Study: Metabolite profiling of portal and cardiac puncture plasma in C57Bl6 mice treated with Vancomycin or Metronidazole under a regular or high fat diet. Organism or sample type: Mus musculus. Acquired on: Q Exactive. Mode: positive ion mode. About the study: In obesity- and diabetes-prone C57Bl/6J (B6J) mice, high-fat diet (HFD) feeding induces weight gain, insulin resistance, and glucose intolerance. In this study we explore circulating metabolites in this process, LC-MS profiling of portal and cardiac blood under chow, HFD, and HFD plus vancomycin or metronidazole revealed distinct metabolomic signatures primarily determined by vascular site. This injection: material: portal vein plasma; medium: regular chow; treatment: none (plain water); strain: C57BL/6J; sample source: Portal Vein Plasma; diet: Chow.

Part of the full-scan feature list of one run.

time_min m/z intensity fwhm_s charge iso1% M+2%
1.80 350.178 4.4e5 3 - - -
1.80 369.187 4.1e5 2 - - -
1.80 133.100 4.0e5 2 - - -
1.80 272.184 4.0e5 5 - - -
1.80 437.191 2.4e6 3 - - -
1.80 397.198 1.3e6 3 1 28 -
1.80 287.147 8.4e5 9 - - -
1.80 279.157 4.8e5 4 - - -
1.80 251.163 4.7e5 1 - - -
1.80 370.105 4.4e5 2 - - -
1.80 132.044 2.1e5 1 - - -
1.80 492.210 1.9e5 2 - - -
1.81 281.172 9.2e5 5 - - -
1.81 369.222 6.3e5 3 - - -
1.81 309.165 5.1e5 2 - - -
1.81 262.199 4.6e5 2 - - -
1.81 302.194 3.8e5 5 - - -
1.81 157.085 2.1e6 3 - - -
1.81 223.131 1.8e6 5 - - -
1.81 260.184 1.1e6 4 1 17 -
1.81 227.163 1.0e6 5 - - -
1.81 222.057 8.5e5 2 - - -
1.81 175.095 7.8e5 3 - - -
1.81 427.191 7.6e5 3 - - -
1.81 388.203 6.6e5 5 - - -
1.81 322.183 5.5e5 3 - - -
1.81 133.064 5.1e5 3 - - -
1.81 111.080 3.4e5 2 - - -
1.81 83.616 3.1e5 2 - - -
1.82 256.153 1.2e6 8 - - -
1.82 283.150 1.1e6 3 - - -
1.82 295.115 1.1e6 4 - - -
1.82 438.194 6.6e5 3 - - -
1.82 358.219 4.2e5 1 - - -
1.82 184.985 3.7e5 5 - - -
1.82 348.199 2.8e5 3 - - -
1.82 245.173 2.3e6 3 1 15 -
1.82 244.189 1.9e6 3 1 22 -
1.82 278.194 1.7e6 3 - - -
1.82 282.140 9.7e5 11 - - -
1.82 285.092 7.1e5 3 - - -
1.82 284.293 5.5e5 2 - - -
1.82 380.298 4.6e5 2 - - -
1.82 108.080 3.3e5 1 - - -
1.82 547.345 3.2e5 2 - - -
1.82 131.533 2.7e5 2 - - -
1.82 279.121 2.7e5 7 - - -
1.83 136.021 2.5e6 3 1 6 -
1.83 198.184 7.6e5 5 - - -
1.83 314.202 5.2e5 3 - - -
1.83 193.121 4.9e5 7 - - -
1.83 413.175 4.1e5 3 - - -
1.83 202.143 3.9e5 3 - - -
1.83 270.138 3.9e5 2 - - -
1.83 73.544 3.7e5 1 - - -
1.83 263.126 3.3e5 5 - - -
1.83 300.187 3.2e5 1 - - -
1.83 387.190 3.2e6 3 - - -
1.83 228.194 2.9e6 3 1 18 -
1.83 408.220 2.2e6 3 1 18 -
1.83 286.163 1.1e6 4 - - -
1.83 270.168 7.1e5 8 - - -
1.83 438.339 5.5e5 2 - - -
1.83 293.134 5.0e5 2 - - -
1.83 265.182 4.9e5 3 - - -
1.83 111.019 3.4e5 3 - - -
1.83 639.943 3.3e5 3 - - -
1.83 330.224 2.4e5 4 - - -
1.84 373.183 2.3e6 3 1 31 -
1.84 211.132 1.6e6 6 - - -
1.84 143.069 6.1e5 4 - - -
1.84 81.069 5.5e5 1 - - -
1.84 209.152 5.1e5 5 - - -
1.84 78.802 4.7e5 2 - - -
1.84 389.183 4.4e5 2 - - -
1.84 612.248 4.1e5 2 - - -
1.84 448.251 3.9e5 4 - - -
1.84 240.122 3.4e5 4 - - -
1.84 411.234 3.4e5 3 - - -
1.84 237.183 3.1e5 3 - - -
1.84 258.131 3.1e5 2 - - -
1.84 480.277 7.1e5 4 - - -
1.84 611.245 5.9e5 3 - - -
1.84 208.168 5.9e5 2 - - -
1.84 311.123 5.7e5 3 - - -
1.84 227.182 5.0e5 3 - - -
1.84 522.221 4.2e5 1 - - -
1.84 371.180 4.1e5 3 - - -
1.84 254.145 3.8e5 3 - - -
1.84 246.132 3.4e5 2 - - -
1.84 269.135 2.6e6 3 - - -
1.84 313.198 2.6e6 7 - - -
1.84 151.074 2.3e6 2 - - -
1.84 331.209 1.0e6 4 - - -
1.84 529.334 8.3e5 3 - - -
1.84 248.184 7.8e5 5 - - -
1.84 425.250 6.6e5 4 - - -
1.84 388.193 6.3e5 3 - - -
1.84 234.132 6.0e5 3 - - -
1.84 139.111 6.0e5 5 - - -
1.84 73.264 4.9e5 2 - - -
1.84 564.370 3.6e5 3 - - -
1.84 161.080 3.4e5 2 - - -
1.85 288.178 2.0e6 4 1 14 -
1.85 359.167 1.2e6 4 - - -
1.85 267.157 1.1e6 7 - - -
1.85 272.155 1.1e6 5 - - -
1.85 361.219 8.9e5 3 - - -
1.85 420.219 3.5e5 4 - - -
1.85 83.060 3.4e5 3 - - -
1.85 231.158 2.7e6 3 1 13 -
1.85 394.204 1.1e6 3 - - -
1.85 346.256 5.4e5 2 - - -
1.85 266.005 5.4e5 3 - - -
1.86 478.194 2.7e6 3 1 34 -
1.86 341.191 1.9e6 3 1 17 -
1.86 179.106 7.8e5 4 - - -
1.86 274.164 6.8e5 5 - - -
1.86 151.111 5.7e5 3 - - -
1.86 86.096 4.6e5 3 - - -
1.86 153.090 2.9e6 8 1 10 -
1.86 197.116 2.0e6 4 1 12 -
1.86 253.142 1.9e6 8 - - -
1.86 299.183 1.9e6 8 - - -
1.86 310.059 8.8e5 4 - - -
1.86 364.267 8.1e5 3 - - -
1.86 129.054 7.6e5 3 - - -
1.86 228.122 7.6e5 6 - - -
1.86 111.043 7.5e5 5 - - -
1.86 317.193 7.4e5 3 - - -
1.86 157.121 6.4e5 5 - - -
1.86 625.260 4.7e5 5 1 34 -
1.86 447.292 4.4e5 4 - - -
1.86 133.100 4.2e5 2 - - -
1.86 277.141 3.9e5 3 - - -
1.86 169.121 3.5e5 2 - - -
1.86 156.109 2.8e5 3 - - -
1.86 223.095 2.4e5 6 - - -
1.87 239.126 1.2e6 9 - - -
1.87 250.163 1.0e6 3 - - -
1.87 380.188 6.2e5 2 - - -
1.87 345.152 6.0e5 3 - - -
1.87 109.064 5.6e5 3 - - -
1.87 323.181 3.7e5 3 - - -
1.87 378.355 3.5e5 3 - - -
1.87 336.235 3.2e6 3 1 15 -
1.87 374.140 2.3e6 3 1 17 -
1.87 242.137 1.8e6 6 1 18 -
1.87 147.064 6.9e5 2 - - -
1.87 231.115 6.5e5 4 - - -
1.87 214.106 5.9e5 4 - - -
1.87 309.165 5.2e5 2 - - -
1.87 156.073 5.0e5 1 - - -
1.87 480.210 4.7e5 1 - - -
1.87 192.137 4.4e5 3 - - -
1.87 429.282 4.3e5 3 - - -
1.87 217.142 3.7e5 2 - - -
1.87 70.010 3.4e5 3 - - -
1.87 272.147 3.0e5 3 - - -
1.87 244.197 2.7e5 3 - - -
1.88 304.209 2.7e6 3 1 20 -
1.88 244.153 1.7e6 4 - - -
1.88 127.075 7.4e5 6 - - -
1.88 174.083 5.4e5 2 - - -
1.88 171.148 5.4e5 3 - - -
1.88 115.038 3.9e5 2 - - -
1.88 155.106 2.0e6 13 - - -
1.88 279.017 1.2e6 4 - - -
1.88 419.225 7.7e5 2 - - -
1.88 364.339 7.6e5 3 - - -
1.88 163.074 6.9e5 4 - - -
1.88 207.100 4.6e5 3 - - -
1.88 332.240 4.5e5 3 - - -
1.88 343.149 3.9e5 2 - - -
1.88 191.163 3.5e5 2 - - -
1.88 221.077 3.0e5 1 - - -
1.88 295.012 2.8e5 1 - - -
1.88 493.213 2.6e5 4 - - -
1.89 190.106 1.5e6 2 - - -
1.89 237.111 6.2e5 3 - - -
1.89 255.120 5.4e5 4 - - -
1.89 71.794 5.2e5 2 - - -
1.89 487.287 4.5e5 3 - - -
1.89 205.121 4.2e5 2 - - -
1.89 282.277 4.0e5 3 - - -
1.89 93.069 3.6e5 2 - - -
1.89 347.313 3.5e5 2 - - -
1.89 220.059 3.3e5 1 - - -
1.89 354.334 2.8e5 1 - - -
1.89 501.303 1.1e6 3 - - -
1.89 181.085 8.5e5 4 - - -
1.89 165.090 7.3e5 5 - - -
1.89 350.324 6.1e5 2 - - -
1.89 256.116 6.0e5 3 - - -
1.89 431.203 6.0e5 5 - - -
1.89 536.340 5.1e5 2 - - -
1.89 74.096 5.1e5 3 - - -
1.89 457.180 3.6e5 2 - - -
1.89 224.090 3.6e5 3 - - -
1.89 282.028 3.1e5 3 - - -
1.89 452.246 2.9e5 2 - - -
1.89 370.059 2.9e5 3 - - -
1.89 113.059 2.6e6 4 - - -
1.89 595.251 2.1e6 3 1 35 -
1.89 183.101 1.4e6 11 - - -
1.89 137.095 1.4e6 9 - - -
1.89 459.256 1.3e6 2 - - -
1.89 121.064 1.2e6 5 - - -
1.89 219.121 1.1e6 3 - - -
1.89 492.210 1.0e6 3 - - -
1.89 441.245 1.0e6 3 - - -
1.89 261.204 1.0e6 2 - - -
1.89 415.266 8.8e5 2 - - -
1.89 251.162 7.3e5 3 - - -
1.89 325.115 6.8e5 3 - - -
1.89 599.245 6.2e5 2 - - -
1.89 352.318 6.2e5 2 - - -
1.89 333.188 5.9e5 2 - - -
1.89 483.292 5.9e5 2 - - -
1.89 440.309 4.6e5 2 - - -
1.89 519.313 3.2e5 2 - - -
1.89 639.949 2.8e5 5 - - -
1.90 267.119 1.7e6 2 - - -
1.90 249.204 1.5e6 2 - - -
1.90 149.059 1.4e6 3 - - -
1.90 118.064 1.4e6 8 - - -
1.90 336.308 1.2e6 2 1 14 -
1.90 81.069 1.2e6 4 - - -
1.90 158.153 1.1e6 2 - - -
1.90 445.240 1.0e6 3 - - -
1.90 431.224 1.0e6 2 - - -
1.90 258.205 9.8e5 2 - - -
1.90 243.194 9.6e5 4 - - -
1.90 347.204 9.5e5 3 - - -
1.90 361.173 8.9e5 2 - - -
1.90 473.271 7.6e5 3 - - -
1.90 427.230 7.3e5 2 1 17 -
1.90 373.219 6.9e5 3 - - -
1.90 226.106 6.8e5 2 - - -
1.90 385.183 5.6e5 1 - - -
1.90 399.198 4.5e5 2 - - -
1.90 358.145 4.2e5 2 - - -
1.90 85.027 4.0e5 4 - - -
1.90 455.260 4.0e5 1 - - -
1.90 345.224 3.7e5 2 - - -
1.90 333.297 3.6e5 2 - - -
1.90 627.240 3.6e5 1 - - -
1.90 249.146 3.6e5 2 - - -
1.90 369.224 3.5e5 2 - - -
1.90 387.085 3.5e5 1 - - -
1.90 171.089 3.3e5 3 - - -
1.90 393.162 3.2e5 1 - - -
1.90 200.091 3.0e5 3 - - -
1.90 232.153 2.1e6 2 - - -
1.90 209.077 1.8e6 2 - - -
1.90 260.148 1.6e6 2 - - -
1.90 307.246 1.6e6 2 - - -
1.90 125.059 1.3e6 3 - - -
1.90 359.204 1.0e6 3 - - -
1.90 324.272 1.0e6 2 - - -
1.90 401.250 1.0e6 2 - - -
1.90 319.282 7.6e5 2 - - -
1.90 413.214 7.4e5 2 - - -
1.90 403.193 4.9e5 2 - - -
1.90 311.219 4.9e5 1 - - -
1.91 346.165 2.9e6 2 1 24 -
1.91 133.064 1.3e6 2 - - -
1.91 631.271 1.2e6 2 1 42 -
1.91 258.168 1.1e6 2 - - -
1.91 387.235 7.9e5 3 - - -
1.91 97.064 7.5e5 3 - - -
1.91 647.153 5.5e5 5 - - -
1.91 101.023 4.3e5 2 - - -
1.91 391.193 3.7e5 2 - - -
1.91 365.287 2.1e5 1 - - -
1.91 177.090 2.7e6 3 1 12 -
1.91 105.069 2.1e6 2 1 10 -
1.91 237.147 1.9e6 2 - - -
1.91 81.069 1.7e6 1 - - -
1.91 382.313 1.5e6 2 - - -
1.91 127.111 1.3e6 2 - - -
1.91 414.171 1.2e6 2 - - -
1.91 432.182 1.1e6 2 - - -
1.91 394.350 7.2e5 2 - - -
1.91 79.054 7.2e5 3 - - -
1.91 211.095 7.0e5 5 - - -
1.91 297.204 7.0e5 3 - - -
1.91 265.142 5.6e5 6 - - -
1.91 210.111 5.3e5 3 - - -
1.91 331.172 5.2e5 2 - - -
1.91 613.260 4.1e5 4 - - -
1.91 336.323 3.8e5 1 - - -
1.91 270.204 3.7e5 2 - - -
1.91 257.162 3.5e5 2 - - -
1.92 269.173 2.4e6 10 1 21 -
1.92 283.188 2.3e6 3 1 23 -
1.92 248.147 2.1e6 5 - - -
1.92 255.111 1.9e6 2 - - -
1.92 257.137 1.7e6 4 - - -
1.92 440.355 1.0e6 2 1 15 -
1.92 166.085 8.3e5 2 - - -
1.92 345.188 7.8e5 2 - - -
1.92 498.397 6.2e5 2 - - -
1.92 191.106 6.1e5 5 - - -
1.92 235.131 4.6e5 6 - - -
1.92 448.230 4.0e5 3 - - -
1.92 159.986 3.9e5 5 - - -
1.92 224.036 3.5e5 1 - - -
1.92 422.381 3.5e5 1 - - -
1.92 107.048 3.4e5 3 - - -
1.92 154.093 2.3e5 5 - - -
1.92 462.265 1.9e5 3 - - -
1.92 247.189 1.0e6 2 - - -
1.92 368.262 5.9e5 2 - - -
1.92 731.521 5.4e5 1 - - -
1.92 556.438 4.4e5 2 - - -
1.92 131.085 1.9e5 4 - - -
1.93 137.059 3.1e6 5 1 12 -
1.93 234.132 3.0e6 2 - - -
1.93 294.189 2.3e6 2 1 17 -
1.93 668.453 2.0e6 2 1 36 -
1.93 139.075 1.8e6 3 - - -
1.93 209.116 1.5e6 4 - - -
1.93 389.151 1.4e6 2 - - -
1.93 480.275 1.4e6 2 1 31 -
1.93 498.286 1.3e6 2 1 35 -
1.93 272.155 1.3e6 3 - - -
1.93 303.178 1.1e6 4 - - -
1.93 306.189 8.8e5 3 - - -
1.93 261.131 8.3e5 5 - - -
1.93 380.334 7.6e5 2 - - -
1.93 700.565 7.3e5 2 1 46 -
1.93 215.163 7.0e5 3 - - -
1.93 335.219 6.8e5 2 - - -
1.93 249.132 5.8e5 2 - - -
1.93 167.046 5.4e5 2 - - -
1.93 386.140 5.1e5 2 - - -
1.93 209.152 4.6e5 2 - - -
1.93 293.194 4.4e5 2 - - -
1.93 438.376 4.4e5 2 - - -
1.93 344.150 4.1e5 2 - - -
1.93 256.225 3.8e5 2 - - -
1.93 452.392 3.6e5 2 - - -
1.93 111.080 3.4e5 3 - - -
1.93 317.209 3.3e5 2 - - -
1.93 212.163 3.0e5 2 - - -
1.93 310.220 2.6e5 2 - - -
1.93 208.059 2.0e5 2 - - -
1.93 615.428 3.1e6 3 1 38 8
1.93 263.147 3.0e6 2 1 15 -
1.93 220.117 2.8e6 3 - - -
1.93 410.324 2.0e6 2 - - -
1.93 167.069 1.6e6 7 - - -
1.93 280.173 1.6e6 2 - - -
1.93 313.160 1.4e6 3 - - -
1.93 402.085 1.3e6 2 - - -
1.93 244.189 1.3e6 3 1 14 -
1.93 333.142 1.3e6 3 - - -
1.93 205.106 1.2e6 2 - - -
1.93 531.307 9.7e5 2 - - -
1.93 226.179 9.5e5 3 - - -
1.93 302.230 8.8e5 2 - - -
1.93 76.384 7.8e5 2 - - -
1.93 683.127 7.1e5 4 - - -
1.93 496.270 7.1e5 2 - - -
1.93 299.145 6.6e5 2 - - -
1.93 149.095 6.3e5 3 - - -
1.93 285.129 5.6e5 2 - - -
1.93 278.158 5.3e5 2 - - -
1.93 784.658 5.1e5 2 1 40 -
1.93 645.286 5.0e5 3 1 29 -
1.93 324.236 4.8e5 3 - - -
1.93 233.173 4.5e5 3 - - -
1.93 484.345 4.3e5 2 - - -
1.93 256.189 3.9e5 4 - - -
1.93 76.382 3.4e5 3 - - -
1.93 223.168 3.4e5 3 - - -
1.93 559.170 3.4e5 2 - - -
1.93 132.101 2.9e5 5 - - -
1.93 198.075 2.9e5 2 - - -
1.93 275.147 2.7e5 2 - - -
1.93 252.142 2.5e5 4 - - -
1.93 357.276 2.9e6 2 1 28 -
1.93 214.179 2.4e6 2 1 13 -
1.93 76.272 2.4e6 2 - - -
1.93 407.276 2.3e6 2 1 26 -
1.93 301.116 1.4e6 2 1 22 -
1.93 76.271 1.2e6 2 - - -
1.93 708.445 8.6e5 3 1 58 -
1.93 163.132 8.5e5 152 - - -
1.93 361.137 8.2e5 3 - - -
1.93 167.106 7.7e5 5 - - -
1.93 198.051 7.7e5 3 - - -
1.93 755.553 5.5e5 2 - - -
1.93 193.158 5.1e5 2 - - -
1.93 382.277 5.1e5 2 - - -
1.93 344.093 4.6e5 2 - - -
1.93 279.091 3.8e5 2 - - -
1.93 181.121 3.8e5 3 - - -
1.93 616.457 3.7e5 2 - - -
